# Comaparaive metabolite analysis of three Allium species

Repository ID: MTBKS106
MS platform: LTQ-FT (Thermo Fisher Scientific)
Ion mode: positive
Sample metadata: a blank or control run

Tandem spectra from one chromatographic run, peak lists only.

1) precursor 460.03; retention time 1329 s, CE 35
Mass, Relative
441.93, 100
429.03, 22
443.85, 17
427.00, 11
412.98, 4
444.96, 3

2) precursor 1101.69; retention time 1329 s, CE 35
Mass, Relative
666.40, 100
665.26, 91
1084.75, 59
648.34, 40
1044.37, 36
486.20, 28
647.29, 23
485.34, 23
1084.07, 20
892.49, 19
608.52, 11
989.51, 10
607.23, 9
893.42, 9
339.23, 7
971.69, 7
835.33, 7
505.30, 6
504.12, 6
487.28, 6
875.42, 5
536.47, 5
745.40, 5
874.37, 5
357.16, 5
599.34, 4
392.41, 4
340.17, 4

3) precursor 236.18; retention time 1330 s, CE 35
Mass, Relative
166.08, 100
86.16, 63
87.13, 36
151.17, 9
221.18, 3

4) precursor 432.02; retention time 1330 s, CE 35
Mass, Relative
415.04, 100
399.05, 60
416.00, 45
413.06, 40
414.21, 33
400.11, 29
422.78, 4
416.95, 3

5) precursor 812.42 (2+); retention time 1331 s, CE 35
Mass, Relative
737.53, 100
681.05, 46
736.76, 39
680.28, 21
788.84, 17
1166.56, 13
723.58, 13
1165.57, 12
666.77, 12
789.52, 11
794.13, 10
802.83, 8
738.56, 8
1066.49, 6
794.93, 5
1222.67, 5
1067.56, 5
1164.59, 5
1223.67, 5
1167.49, 4
722.80, 4
682.03, 4
666.01, 3
729.14, 3
995.46, 3

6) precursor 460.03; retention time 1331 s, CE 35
Mass, Relative
441.93, 100
428.97, 21
443.97, 16
426.95, 9
413.01, 6

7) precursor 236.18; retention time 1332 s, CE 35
Mass, Relative
166.09, 100
86.15, 61
87.17, 37
151.09, 8
221.09, 5

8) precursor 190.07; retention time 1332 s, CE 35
Mass, Relative
169.14, 100
177.90, 49
174.97, 46
180.61, 40
148.99, 26
145.13, 26
172.06, 24
148.01, 14
161.90, 9
153.42, 7
160.11, 6
164.87, 6
167.20, 6
133.33, 6
134.21, 5
150.19, 4
120.01, 4
162.78, 3
176.08, 3
119.35, 3

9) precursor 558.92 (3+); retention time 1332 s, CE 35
Mass, Relative
471.71, 100
462.15, 37
462.82, 32
543.86, 14
465.78, 14
547.51, 13
546.80, 13
503.79, 11
503.12, 8
456.47, 8
509.28, 7
707.02, 5
583.22, 5
497.88, 4
546.15, 4
497.00, 3

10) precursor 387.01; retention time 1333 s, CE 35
Mass, Relative
371.92, 100
354.00, 73
351.03, 65
370.91, 46
355.91, 44
368.90, 44
368.02, 28
352.99, 27
350.01, 27
354.92, 17
339.07, 15
340.03, 11
338.13, 5
373.62, 4

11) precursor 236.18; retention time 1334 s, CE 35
Mass, Relative
166.09, 100
86.09, 60
87.20, 36
151.07, 8
221.20, 4

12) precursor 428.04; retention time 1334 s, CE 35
Mass, Relative
412.02, 100
413.04, 63
411.41, 12
382.00, 10
386.78, 8
410.08, 7
268.87, 6
185.22, 6
409.21, 6
279.18, 6
397.13, 5
418.37, 5
396.12, 5
381.18, 4
366.99, 4
278.18, 4
314.94, 4
404.43, 4
364.52, 4
369.08, 3
399.87, 3

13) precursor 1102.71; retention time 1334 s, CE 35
Mass, Relative
666.25, 100
665.26, 61
1084.73, 36
647.33, 22
648.42, 20
1044.58, 18
486.33, 14
485.31, 13
892.51, 9
607.30, 9
893.41, 8
608.43, 7
860.50, 6
504.24, 5
515.30, 5
971.63, 5
1084.00, 5
339.15, 5
340.26, 4
1074.60, 4
372.35, 4
633.40, 4
505.33, 4
599.22, 3
1043.86, 3

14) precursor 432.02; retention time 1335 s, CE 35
Mass, Relative
415.11, 100
416.05, 84
400.13, 62
399.05, 55
414.23, 55
413.19, 40
422.91, 9
417.04, 8
396.40, 6
386.11, 4

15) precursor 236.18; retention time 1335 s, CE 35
Mass, Relative
166.08, 100
86.11, 61
87.12, 37
151.15, 10
221.17, 5

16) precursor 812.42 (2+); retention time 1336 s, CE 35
Mass, Relative
737.30, 100
680.57, 64
738.00, 62
789.12, 36
681.45, 32
736.55, 22
1166.55, 19
667.08, 17
723.60, 17
1165.55, 15
794.13, 12
1167.56, 9
803.07, 9
794.99, 8
1223.64, 7
1067.47, 7
1066.52, 7
1164.65, 7
666.31, 6
728.98, 6
728.15, 6
1222.74, 6
1224.60, 6
722.80, 5
789.98, 5
996.46, 4
1068.44, 3
802.45, 3

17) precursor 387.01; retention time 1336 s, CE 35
Mass, Relative
371.94, 100
354.06, 82
370.99, 79
351.04, 70
350.05, 58
368.83, 56
353.05, 55
367.79, 50
355.91, 46
354.99, 34
339.08, 23
340.01, 13
370.09, 10
338.14, 9
352.31, 5
356.78, 4
373.55, 4

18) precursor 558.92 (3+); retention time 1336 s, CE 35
Mass, Relative
471.90, 100
462.35, 74
503.45, 27
547.12, 22
543.76, 17
463.15, 14
456.82, 11
465.78, 11
471.26, 10
546.45, 9
707.00, 8
509.19, 7
537.56, 5
498.03, 4
497.09, 4
583.31, 4
680.42, 3
698.23, 3
456.12, 3

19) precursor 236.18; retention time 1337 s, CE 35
Mass, Relative
166.12, 100
86.12, 63
87.18, 34
151.12, 7
221.13, 4

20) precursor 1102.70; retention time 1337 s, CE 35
Mass, Relative
666.30, 100
665.26, 87
1084.67, 34
1044.44, 28
648.43, 26
647.28, 24
486.29, 22
485.25, 21
608.33, 10
1084.06, 8
892.48, 8
607.34, 7
746.44, 6
504.41, 6
893.49, 5
339.30, 5
875.51, 5
1043.80, 5
989.33, 5
633.27, 4
487.30, 4
599.32, 4
536.32, 4
874.40, 4
505.42, 4
619.00, 3
638.06, 3
876.33, 3

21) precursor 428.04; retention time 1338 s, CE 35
Mass, Relative
412.08, 100
412.99, 76
411.40, 31
410.12, 13
185.13, 11
277.98, 10
397.35, 9
386.77, 8
381.69, 8
409.21, 7
400.15, 7
279.12, 6
396.43, 5
354.97, 5
287.60, 4
395.64, 4
269.13, 4
315.23, 4
337.01, 4
419.77, 4
385.28, 3
384.17, 3

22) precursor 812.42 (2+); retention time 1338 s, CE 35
Mass, Relative
737.57, 100
736.88, 62
681.13, 45
680.36, 32
789.04, 31
1166.57, 18
666.72, 14
794.17, 13
802.73, 12
723.34, 12
1165.56, 12
1223.53, 8
1167.56, 8
728.55, 7
1066.49, 7
1067.40, 6
738.43, 6
1164.54, 6
723.99, 5
1222.57, 4
667.53, 4
794.96, 4
722.71, 4
995.46, 4
308.14, 3
790.02, 3
1065.56, 3

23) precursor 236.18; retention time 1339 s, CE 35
Mass, Relative
166.07, 100
86.09, 62
87.15, 39
151.06, 9
221.06, 4

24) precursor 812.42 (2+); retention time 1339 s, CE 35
Mass, Relative
737.64, 100
680.76, 39
736.78, 28
681.50, 20
788.90, 15
667.14, 13
723.26, 12
789.52, 12
1166.60, 12
1165.70, 11
680.04, 9
794.53, 9
802.72, 8
1167.58, 6
1223.57, 6
1067.43, 6
724.10, 5
728.61, 5
1164.71, 5
1066.45, 5
666.18, 4
793.81, 4
1222.66, 3

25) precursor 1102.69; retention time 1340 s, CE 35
Mass, Relative
666.36, 100
665.29, 83
1084.65, 49
648.28, 24
647.31, 24
1044.54, 20
485.31, 15
486.29, 14
892.40, 12
893.43, 11
608.39, 10
339.16, 8
487.34, 8
875.52, 8
607.32, 7
835.30, 7
1043.63, 7
514.33, 7
745.66, 6
598.38, 6
971.26, 6
599.37, 5
876.57, 5
391.30, 5
632.99, 4
1083.41, 4
860.40, 4
637.52, 4

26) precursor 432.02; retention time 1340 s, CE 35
Mass, Relative
415.05, 100
399.07, 62
413.05, 57
416.09, 47
400.15, 33
414.25, 32
417.33, 5
422.87, 4

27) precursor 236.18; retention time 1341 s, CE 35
Mass, Relative
166.13, 100
86.11, 64
87.19, 38
151.03, 8
221.11, 4

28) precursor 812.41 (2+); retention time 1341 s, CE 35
Mass, Relative
737.32, 100
680.87, 46
738.06, 40
736.69, 40
680.27, 29
788.87, 24
681.50, 18
1166.56, 17
723.20, 17
1165.53, 16
802.76, 14
794.23, 14
667.01, 12
789.57, 8
666.20, 8
1067.41, 7
1066.50, 7
1223.61, 7
728.32, 7
723.98, 6
1164.48, 6
1167.55, 6
1222.64, 5
1065.48, 5
671.96, 4
996.47, 3
729.22, 3
1221.48, 3

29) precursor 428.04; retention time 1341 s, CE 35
Mass, Relative
412.02, 100
413.02, 34
411.39, 14
409.96, 12
397.24, 10
278.25, 6
381.66, 5
419.26, 5
396.41, 4
386.20, 3
387.13, 3
290.12, 3

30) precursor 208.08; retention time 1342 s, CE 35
Mass, Relative
192.03, 100
194.12, 20
138.10, 13
191.13, 10
193.06, 9
151.18, 4

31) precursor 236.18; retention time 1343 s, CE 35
Mass, Relative
166.12, 100
86.13, 71
87.14, 39
151.09, 9

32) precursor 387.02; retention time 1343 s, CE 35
Mass, Relative
371.93, 100
354.01, 79
351.01, 72
368.78, 58
370.88, 51
355.94, 49
367.70, 28
352.99, 27
349.99, 24
354.93, 19
339.00, 16
339.94, 13
337.93, 6
372.81, 5
373.86, 4

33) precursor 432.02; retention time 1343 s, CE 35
Mass, Relative
415.10, 100
399.00, 50
413.08, 43
416.09, 34
414.31, 30
400.03, 26
385.18, 4
422.86, 3

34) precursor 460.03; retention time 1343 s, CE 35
Mass, Relative
441.96, 100
429.02, 22
443.97, 15
426.94, 9
413.07, 4

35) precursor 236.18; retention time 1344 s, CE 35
Mass, Relative
166.18, 100
86.07, 70
87.16, 48
151.20, 8
221.14, 3

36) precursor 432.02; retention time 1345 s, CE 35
Mass, Relative
415.09, 100
398.99, 59
413.08, 44
416.02, 35
414.38, 32
400.08, 27

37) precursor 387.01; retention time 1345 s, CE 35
Mass, Relative
371.95, 100
354.04, 81
351.02, 73
368.79, 65
355.99, 52
371.18, 41
353.00, 26
350.03, 23
367.73, 19
339.01, 18
355.08, 16
370.42, 13
339.94, 12
386.70, 6
337.99, 4
356.92, 4
373.53, 4

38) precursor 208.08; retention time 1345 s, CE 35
Mass, Relative
192.01, 100
193.98, 19
138.12, 16
191.10, 11
193.03, 7
151.17, 4
190.09, 4
179.91, 3

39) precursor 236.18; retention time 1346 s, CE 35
Mass, Relative
166.09, 100
86.10, 70
87.13, 40
151.04, 9

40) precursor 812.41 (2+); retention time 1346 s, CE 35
Mass, Relative
737.54, 100
681.03, 41
736.74, 31
789.05, 24
680.22, 18
666.58, 15
1166.58, 15
1165.51, 13
794.10, 12
802.71, 10
723.24, 9
1223.54, 7
1067.49, 5
738.55, 5
1164.47, 5
1066.53, 5
1167.60, 5
1222.59, 4
728.38, 4
667.59, 4
681.96, 3
729.09, 3
724.01, 3

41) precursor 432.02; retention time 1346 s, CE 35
Mass, Relative
416.01, 100
415.06, 98
414.22, 71
399.09, 65
400.05, 64
413.11, 50
422.87, 9
396.32, 8
344.04, 3
342.78, 3
386.04, 3

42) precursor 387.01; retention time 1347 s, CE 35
Mass, Relative
371.98, 100
354.06, 83
351.01, 80
371.14, 70
368.86, 53
355.91, 51
353.01, 43
368.03, 43
349.98, 34
355.04, 31
339.02, 18
340.04, 15
370.39, 13
338.12, 8
367.25, 6
386.67, 6
373.18, 5
356.74, 4

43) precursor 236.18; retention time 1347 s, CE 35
Mass, Relative
166.12, 100
86.13, 70
87.11, 38
151.14, 9
221.21, 4

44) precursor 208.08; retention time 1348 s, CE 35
Mass, Relative
192.06, 100
191.32, 18
194.01, 14
138.06, 13
193.11, 9
151.14, 5

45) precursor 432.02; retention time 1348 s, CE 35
Mass, Relative
415.00, 100
415.96, 58
399.03, 53
413.06, 43
414.22, 42
400.11, 37

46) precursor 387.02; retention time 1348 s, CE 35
Mass, Relative
371.92, 100
370.96, 88
354.00, 71
351.01, 68
353.02, 62
350.01, 57
368.86, 55
367.81, 51
355.01, 44
355.98, 43
339.06, 22
340.00, 14
338.07, 12
370.09, 11
373.49, 5
352.05, 4
356.89, 4
385.48, 3

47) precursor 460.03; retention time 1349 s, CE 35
Mass, Relative
441.89, 100
428.91, 24
443.98, 15
426.96, 9
413.05, 4

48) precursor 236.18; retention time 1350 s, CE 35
Mass, Relative
166.10, 100
86.12, 65
87.11, 35
151.13, 9
221.27, 3

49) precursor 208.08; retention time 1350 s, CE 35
Mass, Relative
191.97, 100
179.93, 28
193.00, 20
152.15, 18
194.10, 14
138.08, 12
187.25, 11
191.03, 9
89.19, 6
151.20, 6
189.96, 6
146.13, 5
149.03, 5
133.17, 4
134.24, 3
167.11, 3
178.16, 3

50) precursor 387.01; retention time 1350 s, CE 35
Mass, Relative
371.95, 100
354.04, 74
350.99, 68
370.98, 57
368.77, 56
355.96, 40
352.99, 40
350.02, 37
367.79, 35
355.04, 24
339.02, 17
339.94, 14
370.20, 10
338.00, 6
356.90, 4
372.81, 3

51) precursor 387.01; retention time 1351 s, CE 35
Mass, Relative
371.94, 100
350.99, 74
354.00, 73
370.88, 64
368.87, 46
355.96, 41
352.97, 41
367.98, 38
350.00, 34
354.99, 27
338.99, 18
339.97, 13
338.08, 6
367.23, 5
356.89, 4
373.68, 4
386.63, 3
